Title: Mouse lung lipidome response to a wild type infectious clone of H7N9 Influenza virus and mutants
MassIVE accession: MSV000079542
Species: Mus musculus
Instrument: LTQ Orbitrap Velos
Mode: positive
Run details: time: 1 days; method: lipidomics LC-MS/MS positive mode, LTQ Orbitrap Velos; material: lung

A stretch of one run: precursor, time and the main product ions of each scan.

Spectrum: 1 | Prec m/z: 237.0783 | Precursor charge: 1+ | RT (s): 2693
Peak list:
(237.0796 100) (223.0639 12) (207.0689 2) (195.0362 44) (152.9893 2)
(134.9789 7) (116.9683 70)
END

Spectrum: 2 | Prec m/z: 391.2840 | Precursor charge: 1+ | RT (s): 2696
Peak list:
(373.2920 8) (279.1436 100) (261.0806 20) (260.1134 3) (166.9625 22)
(148.9442 92) (113.0697 30) (71.0918 13)
END

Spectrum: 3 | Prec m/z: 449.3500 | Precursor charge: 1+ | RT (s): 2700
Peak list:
(433.2078 7) (431.3537 19) (404.3534 8) (393.1131 7) (309.2045 23)
(308.1873 22) (307.3306 8) (291.1487 100) (290.1517 94) (289.1151 35)
(149.9706 9) (148.9922 10) (143.0956 11) (142.0827 55) (141.0508 68)
(100.0614 8) (86.1089 11) (85.0713 21)
END

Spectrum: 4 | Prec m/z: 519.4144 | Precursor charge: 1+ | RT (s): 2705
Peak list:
(503.2247 20) (502.4608 22) (501.4625 100) (500.5618 21) (477.5010 11)
(474.3963 41) (473.4112 12) (461.3253 17) (458.9697 8) (445.4023 9)
(443.7639 11) (416.1259 11) (415.0658 35) (392.3250 10) (389.3675 11)
(313.2908 10) (281.0737 18) (277.2334 9)
END

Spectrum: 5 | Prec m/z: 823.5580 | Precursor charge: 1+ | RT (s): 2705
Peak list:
(652.9849 2) (646.4547 7) (624.5156 3) (602.5193 6) (544.3442 2)
(538.4683 3) (534.1415 3) (466.5619 2) (305.9804 100) (223.0185 4)
(222.0133 54) (209.9032 3) (185.0755 5) (184.0731 42) (146.9813 3)
(124.0362 3) (120.9660 8) (104.1070 14)
END

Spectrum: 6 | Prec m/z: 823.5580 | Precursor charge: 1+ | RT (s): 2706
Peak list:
(806.5483 32) (805.6088 100) (787.6787 18) (778.5914 21) (764.6910 32)
(763.6650 18) (760.5674 11) (728.5831 10) (722.5728 20) (721.7009 12)
(705.6328 16) (638.6836 26) (628.9822 16) (624.6233 12) (306.9875 12)
(305.9940 64) (221.9834 37) (184.1376 14)
END

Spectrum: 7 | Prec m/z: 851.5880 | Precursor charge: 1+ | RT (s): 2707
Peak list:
(806.4871 29) (607.5054 100) (566.2930 27) (496.3532 6) (385.2640 18)
(324.2563 29) (311.2186 2)
END

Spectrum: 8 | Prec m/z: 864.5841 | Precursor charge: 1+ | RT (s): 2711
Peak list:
(847.6090 6) (846.7510 18) (832.5242 43) (814.6571 6) (806.7271 12)
(801.8191 8) (801.1047 8) (782.7023 6) (777.6467 25) (766.7205 9)
(763.5513 14) (724.7373 26) (719.7008 6) (679.6152 100) (607.3889 16)
(480.3891 6) (387.2233 7) (257.9839 19)
END

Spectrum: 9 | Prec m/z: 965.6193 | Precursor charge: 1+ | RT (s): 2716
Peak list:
(949.0453 31) (947.7943 100) (935.8574 33) (933.5840 40) (929.6390 53)
(926.9412 43) (907.6831 60) (905.7234 35) (902.7747 43) (889.6648 47)
(880.6965 64) (871.6489 31) (841.7034 32) (825.7690 35) (819.6815 48)
(611.4921 38) (593.5344 47) (339.3118 35)
END

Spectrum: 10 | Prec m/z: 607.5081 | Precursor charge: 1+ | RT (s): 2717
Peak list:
(599.2183 5) (590.4893 49) (589.5219 34) (571.5499 5) (562.3871 5)
(551.4219 16) (549.5622 5) (547.4092 9) (533.5555 11) (515.4976 5)
(477.4362 4) (413.2895 6) (309.1212 7) (281.2242 6) (279.2242 100)
(277.2331 6) (267.2864 7) (184.0559 5)
END

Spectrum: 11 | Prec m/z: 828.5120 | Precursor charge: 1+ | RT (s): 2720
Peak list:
(810.6862 7) (796.6986 2) (769.6414 4) (768.6200 2) (741.4897 4)
(728.5787 11) (727.5531 100) (643.6056 7) (630.5986 2) (629.5601 11)
(607.5955 9) (588.3893 15) (487.2748 4) (222.0135 64)
END

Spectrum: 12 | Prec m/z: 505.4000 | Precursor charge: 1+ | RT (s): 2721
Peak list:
(488.8521 21) (487.5111 60) (469.3613 11) (461.3912 10) (460.3934 100)
(459.7722 15) (449.3182 23) (447.1028 12) (442.3044 8) (417.1269 28)
(401.1545 7) (384.1962 8) (343.1212 14) (334.2963 8) (282.0288 13)
(281.1035 18) (267.2213 7) (222.0486 7)
END

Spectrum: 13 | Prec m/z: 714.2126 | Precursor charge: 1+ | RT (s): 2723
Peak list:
(696.6025 16) (669.3425 39) (578.5737 61) (577.6118 100) (475.3512 15)
(449.3266 33) (445.0925 15) (419.3138 19) (401.2469 22) (394.3278 16)
(393.2932 74) (375.2351 60) (371.0787 54) (355.0687 67) (303.2541 27)
(265.3165 46) (210.9700 32) (154.9771 39)
END

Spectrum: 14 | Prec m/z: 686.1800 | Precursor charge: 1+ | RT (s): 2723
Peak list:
(431.0854 22) (429.0876 15) (361.0263 41) (360.0287 17) (359.0281 38)
(357.0665 20) (356.0706 12) (355.0696 100) (343.0152 26) (342.0194 14)
(341.0176 26) (299.0621 28) (285.0096 26) (281.0501 22) (225.0428 23)
(223.0635 21) (221.0838 19) (149.0446 22)
END

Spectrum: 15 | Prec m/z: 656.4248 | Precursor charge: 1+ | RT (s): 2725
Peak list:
(611.3640 14) (555.3018 64) (499.2393 100) (443.1767 5) (118.0500 3)
END

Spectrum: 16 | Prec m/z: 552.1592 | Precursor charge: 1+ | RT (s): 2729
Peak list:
(534.8972 24) (533.5667 3) (507.4549 3) (503.1011 21) (237.0176 100)
END

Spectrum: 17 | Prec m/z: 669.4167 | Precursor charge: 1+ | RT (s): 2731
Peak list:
(651.6436 40) (650.9952 27) (624.3505 44) (623.4744 26) (613.2770 40)
(611.3814 34) (606.6815 22) (571.5599 45) (563.9780 100) (544.5115 24)
(522.2370 15) (504.1561 62) (503.2756 12) (484.4315 46) (469.3868 12)
(432.0257 74) (431.1129 46) (195.0412 19)
END

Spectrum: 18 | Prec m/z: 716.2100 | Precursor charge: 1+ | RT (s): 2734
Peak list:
(699.4988 17) (698.5793 41) (697.6293 30) (671.5790 18) (657.3596 30)
(653.1143 14) (609.4124 14) (579.3644 14) (575.6492 16) (531.4883 15)
(459.3212 13) (373.1135 38) (372.1666 25) (371.0706 42) (357.0565 28)
(356.0727 26) (355.1289 34) (184.0035 100)
END

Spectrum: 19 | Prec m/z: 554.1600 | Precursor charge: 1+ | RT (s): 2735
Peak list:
(431.8189 2) (369.3834 2) (357.1994 2) (327.0340 3) (319.2426 2)
(283.2601 2) (273.1669 2) (255.2309 3) (239.0756 57) (238.0798 29)
(237.0791 100) (230.0970 2) (229.0142 2) (133.9360 2) (118.9724 2)
(111.9748 2) (101.9031 2) (91.0298 2)
END

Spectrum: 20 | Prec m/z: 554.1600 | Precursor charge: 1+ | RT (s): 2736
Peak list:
(536.8265 52) (535.7153 7) (522.2149 2) (509.4762 6) (508.4674 2)
(505.9543 3) (505.0809 59) (491.5664 6) (490.9406 3) (473.3655 3)
(239.0403 76) (238.0195 39) (237.0290 100)
END

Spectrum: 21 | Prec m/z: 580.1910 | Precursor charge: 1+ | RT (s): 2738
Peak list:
(563.4222 13) (562.5359 86) (561.6456 43) (544.3715 14) (535.5386 100)
(534.8553 13) (520.4059 18) (519.3516 12) (504.4333 11) (439.0525 15)
(389.1100 9) (323.3418 10) (266.2449 29) (265.3089 13) (249.2717 9)
(240.1224 21) (237.1864 11) (184.0398 12)
END

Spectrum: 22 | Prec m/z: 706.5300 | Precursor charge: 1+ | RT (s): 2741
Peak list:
(688.5546 3) (661.4908 2) (186.0277 10) (184.9683 23) (183.9615 100)
END

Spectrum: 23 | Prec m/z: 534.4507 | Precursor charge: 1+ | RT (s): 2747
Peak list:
(525.7372 8) (517.4135 27) (516.4594 100) (499.4493 8) (498.5470 9)
(491.3385 7) (489.4584 42) (488.7070 10) (476.2740 17) (474.2608 14)
(471.3248 19) (461.2918 6) (458.4354 5) (404.3529 11) (335.2823 6)
(280.2218 8) (279.2025 5) (125.0455 6)
END

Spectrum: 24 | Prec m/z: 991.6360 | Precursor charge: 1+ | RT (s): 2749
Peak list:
(973.8352 21) (944.6219 100) (933.4973 17) (932.4142 14) (931.4193 12)
(925.6920 13) (906.6462 33) (905.6456 14) (881.7206 14) (872.5071 14)
(851.5237 22) (829.5190 11) (813.4514 18) (792.7128 12) (773.5481 22)
(740.4797 45) (728.0670 11) (629.9739 11)
END

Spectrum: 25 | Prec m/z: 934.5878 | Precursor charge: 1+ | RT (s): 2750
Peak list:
(916.5918 54) (898.5675 17) (876.5748 23) (874.6609 18) (872.5341 45)
(858.6602 6) (847.6265 10) (828.5276 7) (815.5281 8) (809.6370 12)
(749.5515 6) (692.6790 8) (675.6816 7) (674.6201 100) (673.6662 19)
(629.8182 18) (628.8618 10) (283.0957 30)
END

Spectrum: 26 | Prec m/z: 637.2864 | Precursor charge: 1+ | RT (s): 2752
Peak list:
(619.5690 8) (618.6156 5) (592.6170 5) (591.6296 6) (582.2387 5)
(581.3127 91) (525.2031 12) (450.1532 21) (449.1721 100) (393.1075 14)
(369.1948 19) (313.2089 7) (311.1212 5) (223.1262 4)
END

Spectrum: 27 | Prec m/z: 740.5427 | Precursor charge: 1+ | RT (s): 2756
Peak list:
(695.4406 21) (647.4221 50) (639.3785 76) (591.3582 43) (583.3179 100)
(570.9875 6) (535.2950 24) (527.2538 53) (509.2435 12) (383.0623 5)
(362.2563 6) (262.1450 5) (211.0360 16) (184.0730 13) (166.1153 5)
(155.0103 26) (100.1134 5) (95.0856 9)
END

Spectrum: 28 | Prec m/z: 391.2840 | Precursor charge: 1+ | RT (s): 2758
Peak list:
(391.2890 3) (373.2838 8) (346.2447 2) (288.9916 2) (279.8330 2)
(279.0638 96) (265.0060 2) (260.9836 24) (166.9169 19) (148.9449 100)
(113.0621 34) (71.1036 11)
END

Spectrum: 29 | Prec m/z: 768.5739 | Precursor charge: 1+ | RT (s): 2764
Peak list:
(551.5027 100) (313.2738 15) (239.2369 9) (198.9741 22) (184.0732 3)
(123.1168 3) (109.1013 4) (97.1013 2) (95.0857 5)
END

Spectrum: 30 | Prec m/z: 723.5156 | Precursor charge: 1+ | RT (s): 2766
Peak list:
(682.2377 5) (664.4662 37) (597.4686 6) (591.9752 4) (552.4963 4)
(540.4733 100) (440.7869 4) (261.2401 5) (251.7975 4) (245.2303 4)
(185.0764 7) (184.0730 38) (169.9248 4) (151.8398 4) (148.9982 6)
(146.9816 11) (124.9999 4)
END

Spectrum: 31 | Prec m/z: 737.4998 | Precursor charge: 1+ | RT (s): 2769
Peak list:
(737.4948 3) (596.4668 7) (565.5015 10) (481.2512 2) (442.1718 2)
(272.9724 3) (253.1601 2) (242.2684 2) (202.9414 2) (190.2250 2)
(186.0775 16) (185.0766 26) (184.0730 100) (124.9990 3) (118.0499 10)
(109.8448 2) (109.0140 2) (95.0849 2)
END

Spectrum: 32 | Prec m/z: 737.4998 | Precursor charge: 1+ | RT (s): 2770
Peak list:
(720.5966 5) (719.4482 34) (692.5055 7) (679.5116 4) (678.8077 4)
(677.4724 3) (674.6921 7) (656.5941 6) (620.5406 9) (619.5380 4)
(596.5039 100) (595.5110 5) (565.5358 32) (564.5488 4) (552.6118 16)
(186.0283 4) (185.0723 7) (183.9660 23)
END

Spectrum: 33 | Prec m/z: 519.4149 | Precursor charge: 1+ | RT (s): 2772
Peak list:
(503.3501 14) (502.5535 40) (501.5522 82) (500.5852 18) (491.6530 12)
(474.3148 100) (460.8008 13) (459.4327 14) (456.4141 25) (416.0649 22)
(415.0863 68) (393.4147 11) (347.3489 10) (298.0497 11) (297.0719 40)
(281.0999 46) (195.1390 12) (163.0273 35)
END

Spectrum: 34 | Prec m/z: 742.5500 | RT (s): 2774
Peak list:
(697.4525 3) (649.4291 16) (641.3840 5) (601.4686 4) (593.3650 6)
(585.3199 4) (504.1985 2) (457.7755 2) (389.8122 3) (205.8691 3)
(184.0731 100) (183.0552 2) (162.9557 3) (160.0820 2) (153.1077 2)
(100.1122 4) (90.1246 2)
END

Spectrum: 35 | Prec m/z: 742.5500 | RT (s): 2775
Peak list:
(725.6820 13) (724.5466 35) (706.5748 4) (698.5914 7) (697.3917 100)
(684.5696 12) (683.5437 43) (679.5360 7) (666.6329 6) (663.6479 5)
(661.5714 5) (649.5826 18) (633.6660 4) (601.5494 59) (599.6453 5)
(482.6830 5) (476.3861 4) (183.9678 23)
END

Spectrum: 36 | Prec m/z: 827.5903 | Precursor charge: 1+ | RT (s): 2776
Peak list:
(795.4708 4) (794.4692 6) (324.2898 3) (305.9803 4) (284.0265 5)
(279.2677 9) (243.9953 14) (184.0730 9) (135.1167 3) (124.9373 3)
(121.1011 5) (119.0855 3) (107.0854 3) (102.0550 100) (97.0649 3)
(95.0856 5) (93.0699 4) (91.0542 4)
END

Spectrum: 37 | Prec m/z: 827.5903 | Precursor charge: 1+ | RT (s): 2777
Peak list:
(809.5360 6) (782.5918 27) (781.9823 4) (768.5613 3) (767.5211 4)
(583.5511 100) (542.3218 33) (496.3394 8) (441.2709 3) (361.2743 15)
(324.3008 29) (269.1989 3)
END

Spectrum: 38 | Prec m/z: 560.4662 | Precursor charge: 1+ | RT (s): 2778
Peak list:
(543.3656 23) (542.4083 61) (524.4514 7) (515.3696 49) (502.3971 13)
(497.3937 18) (479.4570 16) (461.4127 100) (456.5415 6) (430.3266 10)
(419.3488 7) (411.7376 6) (361.3668 13) (269.2482 9) (253.1719 11)
(215.2629 6) (197.1326 6) (181.1046 6)
END

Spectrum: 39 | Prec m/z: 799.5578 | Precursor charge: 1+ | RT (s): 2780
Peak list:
(729.5986 5) (557.2033 5) (552.5096 15) (551.4725 7) (530.4579 5)
(524.8766 5) (516.4069 5) (363.1781 26) (341.3264 6) (307.1157 10)
(306.9204 5) (234.1628 15) (219.1741 41) (209.0934 5) (184.0731 100)
(146.8690 5) (108.8901 5) (100.1116 5)
END

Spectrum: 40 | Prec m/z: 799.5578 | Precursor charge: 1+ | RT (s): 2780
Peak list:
(782.6370 6) (781.5281 54) (767.5470 8) (754.6244 6) (743.3934 58)
(741.5704 8) (723.5763 6) (687.4497 10) (658.5546 12) (656.5308 7)
(614.5568 29) (581.3862 41) (552.5552 100) (551.4924 16) (525.3448 16)
(363.2404 12) (307.0858 9) (184.0809 20)
END

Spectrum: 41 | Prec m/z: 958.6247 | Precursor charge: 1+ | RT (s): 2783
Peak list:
(941.3262 6) (940.6742 34) (926.6464 7) (923.7483 6) (898.7875 13)
(871.7817 16) (826.0610 7) (773.6344 9) (759.8059 7) (706.3573 8)
(653.6527 100) (652.7158 22) (651.6816 10) (577.4042 8) (542.6298 6)
(540.4028 6) (340.3476 9) (287.1967 8)
END

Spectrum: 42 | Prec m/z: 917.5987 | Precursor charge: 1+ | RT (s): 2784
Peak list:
(900.6873 19) (899.5671 27) (881.4763 21) (857.4691 19) (799.5963 100)
(743.6219 19) (742.4430 29) (686.4320 38) (632.3721 20) (629.6603 54)
(564.4752 55) (551.5872 21) (524.3366 21) (471.4110 22) (470.4297 32)
(362.2021 22) (219.1441 56) (195.0419 45)
END

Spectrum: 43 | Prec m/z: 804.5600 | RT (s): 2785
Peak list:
(786.5482 9) (772.5948 2) (745.5775 2) (704.5072 3) (703.4873 70)
(619.5431 11) (605.5488 11) (583.5010 14) (564.2885 14) (463.2362 4)
(221.9416 69) (184.0117 100)
END

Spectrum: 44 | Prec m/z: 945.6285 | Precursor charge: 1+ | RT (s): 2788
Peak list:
(945.6249 7) (826.7209 6) (799.6720 13) (798.6508 7) (787.6119 6)
(783.6365 7) (770.6171 4) (769.5852 4) (725.5646 13) (624.4539 100)
(580.5057 5) (579.4775 9) (564.2968 9) (552.3130 4) (362.2393 30)
(279.1414 36) (261.0642 16) (219.1255 24)
END

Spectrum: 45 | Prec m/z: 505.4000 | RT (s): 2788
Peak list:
(497.0855 16) (489.1754 14) (488.3836 9) (487.4701 85) (486.4971 11)
(461.3625 8) (460.2823 100) (459.2440 12) (447.3549 8) (445.4387 12)
(442.3999 20) (417.1062 30) (415.1014 14) (342.9117 15) (282.9935 69)
(282.0820 16) (281.0535 44) (223.0987 10)
END

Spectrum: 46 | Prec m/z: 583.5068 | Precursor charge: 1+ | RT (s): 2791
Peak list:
(566.4243 9) (565.5069 44) (534.1797 33) (527.2859 6) (520.4245 12)
(509.5063 15) (491.4932 25) (425.3807 7) (287.2802 8) (285.1782 23)
(279.2417 100) (269.1792 24) (267.1288 11) (238.0868 6) (237.0785 7)
(203.1585 10) (201.1012 6) (149.1098 5)
END

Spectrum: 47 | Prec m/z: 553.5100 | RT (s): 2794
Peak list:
(553.5110 100) (536.1928 7) (535.4932 4) (508.3698 2) (504.1283 7)
(241.1239 7) (240.1429 30) (239.1672 28) (222.2066 4) (221.1711 3)
(166.0828 1) (165.0963 3) (151.0549 2) (138.1216 2) (137.0435 3)
(125.0976 2) (124.0683 2) (123.1082 5)
END

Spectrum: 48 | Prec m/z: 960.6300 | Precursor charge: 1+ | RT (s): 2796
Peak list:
(943.8197 33) (942.8251 100) (928.8848 30) (926.1899 36) (924.4987 19)
(902.7666 36) (901.2504 21) (877.9642 19) (873.6456 23) (839.5068 24)
(767.6132 26) (733.1239 24) (713.5629 24) (655.8149 38) (653.6531 21)
(625.5753 21) (566.2523 17) (203.0943 19)
END

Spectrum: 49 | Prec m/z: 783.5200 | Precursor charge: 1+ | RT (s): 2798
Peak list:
(762.5790 2) (584.5109 7) (510.4751 7) (509.4774 2) (219.1735 4)
(214.9495 3) (185.0771 11) (184.0730 100) (125.0002 7) (109.1002 2)
(102.0550 29)
END

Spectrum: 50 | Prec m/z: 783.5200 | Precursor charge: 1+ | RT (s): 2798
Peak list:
(765.6532 27) (725.5966 3) (724.5870 7) (723.7563 3) (682.4905 16)
(681.5742 4) (671.6328 6) (664.5938 8) (642.6338 5) (602.5674 6)
(584.5492 100) (583.6417 14) (565.5638 3) (510.5176 16) (509.5182 4)
(468.7133 4) (185.1258 3) (184.0616 19)
END

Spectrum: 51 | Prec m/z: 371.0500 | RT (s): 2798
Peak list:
(371.0546 6) (355.0698 3) (353.0438 5) (329.0075 11) (310.9969 10)
(285.0097 3) (268.9499 7) (195.0359 100) (192.8973 2) (159.0148 3)
(116.9681 15)
END

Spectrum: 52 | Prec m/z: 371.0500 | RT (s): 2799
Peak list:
(355.0559 100) (353.0878 18) (352.3466 3) (329.7041 2) (328.9699 78)
(326.2508 2) (313.1741 3) (310.9762 8) (294.9657 10) (283.0579 2)
(268.9674 3) (267.0746 3) (259.1331 31) (241.1122 7) (194.9858 23)
(147.0357 8) (128.9906 7) (111.0487 2)
END

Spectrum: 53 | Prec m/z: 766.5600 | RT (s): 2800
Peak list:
(755.2209 3) (650.9921 3) (625.5221 7) (585.9092 3) (551.8297 4)
(551.4813 4) (549.4855 4) (511.2402 10) (489.2567 7) (381.7971 3)
(258.0522 3) (227.7668 3) (216.9857 5) (198.9740 82) (184.0732 100)
(172.8548 3) (133.8595 3) (133.1005 3)
END

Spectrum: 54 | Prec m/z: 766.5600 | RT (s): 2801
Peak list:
(749.6411 27) (748.6195 42) (721.6650 8) (707.4546 9) (703.7279 13)
(693.5881 6) (625.5314 90) (613.5096 24) (594.5247 7) (581.5939 6)
(549.5378 11) (511.3070 41) (489.3053 7) (403.4066 8) (375.2478 9)
(341.3361 8) (198.9111 100) (184.0717 22)
END

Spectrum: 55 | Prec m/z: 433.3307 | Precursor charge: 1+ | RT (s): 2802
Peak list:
(416.3690 4) (415.4763 14) (388.3667 5) (370.3556 4) (322.9090 40)
(320.9374 43) (318.9522 9) (307.1854 21) (293.1717 26) (289.1657 75)
(288.3436 7) (275.0823 100) (210.9051 4) (208.9095 5) (149.0490 16)
(141.0851 62) (127.0735 58) (99.0741 19)
END

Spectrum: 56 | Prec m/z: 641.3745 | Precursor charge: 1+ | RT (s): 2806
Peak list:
(624.5132 14) (623.5346 39) (596.5793 13) (595.4962 12) (585.5595 9)
(583.3945 8) (581.4425 7) (578.6254 27) (577.5559 9) (568.5930 7)
(560.5594 10) (523.5837 7) (517.4604 7) (456.4099 7) (372.1056 8)
(371.2331 7) (283.2748 7) (194.9890 100)
END

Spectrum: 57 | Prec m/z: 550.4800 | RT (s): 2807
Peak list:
(532.4797 13) (368.2931 2) (351.0786 3) (350.2690 100) (270.8461 3)
(270.1513 45) (239.1513 7)
END

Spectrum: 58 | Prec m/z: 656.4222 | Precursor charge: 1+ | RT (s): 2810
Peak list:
(611.3640 16) (555.3018 69) (499.2395 100) (443.1775 5)
END

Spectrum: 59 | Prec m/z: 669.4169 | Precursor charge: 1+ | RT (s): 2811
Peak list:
(652.5633 16) (651.6395 49) (650.7086 14) (624.4746 62) (623.5032 32)
(613.2952 32) (611.4707 100) (606.6978 21) (571.4858 17) (564.0904 34)
(545.5436 16) (526.5715 12) (504.2822 25) (484.4847 27) (474.1116 16)
(432.1383 37) (431.1765 18) (195.0602 19)
END

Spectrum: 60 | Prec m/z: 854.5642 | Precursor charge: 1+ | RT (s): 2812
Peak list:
(836.6403 4) (809.6492 12) (794.6813 3) (767.5614 2) (669.7024 5)
(610.5671 34) (609.6765 5) (569.4132 5) (568.3757 6) (543.4253 3)
(526.4410 2) (388.4587 3) (350.3425 2) (325.2972 3) (324.3321 4)
(184.0010 100)
END

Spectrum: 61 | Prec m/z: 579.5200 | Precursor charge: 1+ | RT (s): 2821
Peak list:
(505.5054 22) (504.5276 10) (323.2857 17) (322.2677 24) (321.2544 12)
(267.1948 40) (266.2034 100) (265.2172 71) (249.2221 8) (248.1984 22)
(247.1859 11) (241.1594 16) (240.1701 45) (239.1583 35) (151.1192 8)
(149.1230 7) (137.0320 9) (135.0126 11)
END

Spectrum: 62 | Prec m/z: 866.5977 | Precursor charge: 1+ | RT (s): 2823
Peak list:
(849.5059 8) (848.6124 22) (847.9666 6) (834.5458 11) (830.5969 10)
(808.3241 7) (806.6929 15) (803.5643 6) (785.7205 12) (765.5854 15)
(726.2565 7) (682.2539 6) (681.5898 65) (627.2803 11) (609.5406 100)
(577.5404 14) (350.3717 10) (257.9698 69)
END

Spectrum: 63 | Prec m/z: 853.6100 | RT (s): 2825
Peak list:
(835.6058 2) (808.5681 27) (807.2988 2) (610.4570 3) (609.5322 100)
(568.2906 10) (542.2598 15) (522.3334 3) (496.2778 3) (387.2803 7)
(361.2576 7) (350.2830 14) (324.2596 9)
END

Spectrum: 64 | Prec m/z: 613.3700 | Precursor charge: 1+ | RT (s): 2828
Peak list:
(557.3089 3) (501.2459 100) (500.2426 50) (499.2397 5) (445.1833 43)
(444.1798 36) (443.1768 7) (389.1210 7) (388.1177 9) (387.1136 3)
END

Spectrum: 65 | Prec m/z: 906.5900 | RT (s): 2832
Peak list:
(889.7306 25) (888.6749 42) (871.7521 14) (848.6853 27) (847.7415 13)
(846.5216 15) (843.7651 29) (833.5039 13) (830.8358 12) (825.8162 13)
(633.6382 12) (608.5290 18) (601.6604 18) (430.1182 21) (429.0393 100)
(356.4059 11) (355.1146 64) (341.1056 21)
END

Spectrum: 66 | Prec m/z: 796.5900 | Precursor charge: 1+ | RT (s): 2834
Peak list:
(625.5450 22) (580.3347 4) (579.5443 100) (578.5894 30) (577.5935 17)
(552.5690 4)
END

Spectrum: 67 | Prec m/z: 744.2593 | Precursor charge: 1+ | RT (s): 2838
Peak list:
(684.6157 2) (681.1895 30) (667.1190 44) (665.8643 3) (651.0590 6)
(519.1083 6) (445.0861 45) (429.0716 100) (371.0889 28) (355.0606 28)
(341.0631 4) (297.0678 6) (281.1039 10) (223.0694 2)
END

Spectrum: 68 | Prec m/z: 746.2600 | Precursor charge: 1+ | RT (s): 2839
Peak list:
(713.6124 6) (618.3893 5) (577.4981 17) (575.5046 13) (532.9899 7)
(390.4144 6) (369.3776 6) (362.2788 6) (336.6542 8) (198.0027 5)
(184.0731 100) (166.1425 6) (151.8090 5) (146.9073 5) (117.0494 6)
END

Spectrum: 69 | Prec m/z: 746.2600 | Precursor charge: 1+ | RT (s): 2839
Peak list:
(683.1385 59) (669.1680 70) (668.3119 14) (653.2656 12) (575.5488 100)
(447.1882 47) (446.2212 14) (445.1092 21) (431.0951 95) (430.0905 44)
(429.1139 58) (373.1177 23) (372.1754 12) (371.1591 14) (357.0777 20)
(356.0591 13) (355.0734 23) (184.0860 12)
END

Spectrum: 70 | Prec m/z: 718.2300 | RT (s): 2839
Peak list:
(700.5704 7) (683.1661 58) (669.1122 100) (668.2936 20) (653.0709 12)
(447.1674 36) (446.1396 12) (445.1810 13) (431.0449 60) (430.0731 29)
(429.0637 30) (373.0815 12) (372.1501 10) (371.1113 9) (357.0881 7)
(356.0336 8) (355.1124 12) (184.0351 7)
END

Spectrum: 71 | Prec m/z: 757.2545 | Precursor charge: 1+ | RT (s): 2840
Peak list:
(739.7593 22) (738.7926 15) (721.5201 6) (712.6222 7) (711.8334 4)
(701.4132 10) (698.6108 55) (697.5565 59) (645.5028 7) (585.3284 7)
(579.5013 6) (573.5649 4) (541.4229 4) (539.3605 8) (487.5579 4)
(186.1231 11) (185.0030 17) (184.0543 100)
END

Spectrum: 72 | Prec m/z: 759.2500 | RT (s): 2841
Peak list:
(741.6422 13) (740.6096 7) (714.5364 3) (703.4171 3) (700.4324 3)
(699.5328 6) (647.3256 3) (602.6954 3) (594.1494 4) (504.1688 21)
(503.0460 6) (430.1500 7) (429.0460 3) (341.0442 3) (282.0848 9)
(281.0577 13) (185.0636 10) (183.9860 100)
END

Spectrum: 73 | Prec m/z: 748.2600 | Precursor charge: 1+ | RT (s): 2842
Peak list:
(730.6124 21) (685.2247 86) (671.2777 61) (670.5658 22) (649.4352 22)
(577.6685 20) (576.5646 28) (449.2513 25) (448.0633 20) (447.1204 39)
(433.0480 60) (432.1293 63) (431.0466 100) (430.1398 21) (373.1236 24)
(358.1375 15) (357.0804 17) (184.0257 39)
END

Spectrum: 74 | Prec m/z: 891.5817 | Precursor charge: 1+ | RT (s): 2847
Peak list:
(873.7030 100) (862.8887 15) (846.0594 15) (833.5885 31) (831.4806 42)
(828.6251 20) (799.5748 53) (797.8932 14) (743.6473 18) (706.6990 61)
(640.4746 30) (631.5914 19) (630.3062 30) (629.5256 17) (603.6208 24)
(564.3439 38) (551.5272 16) (219.1656 84)
END
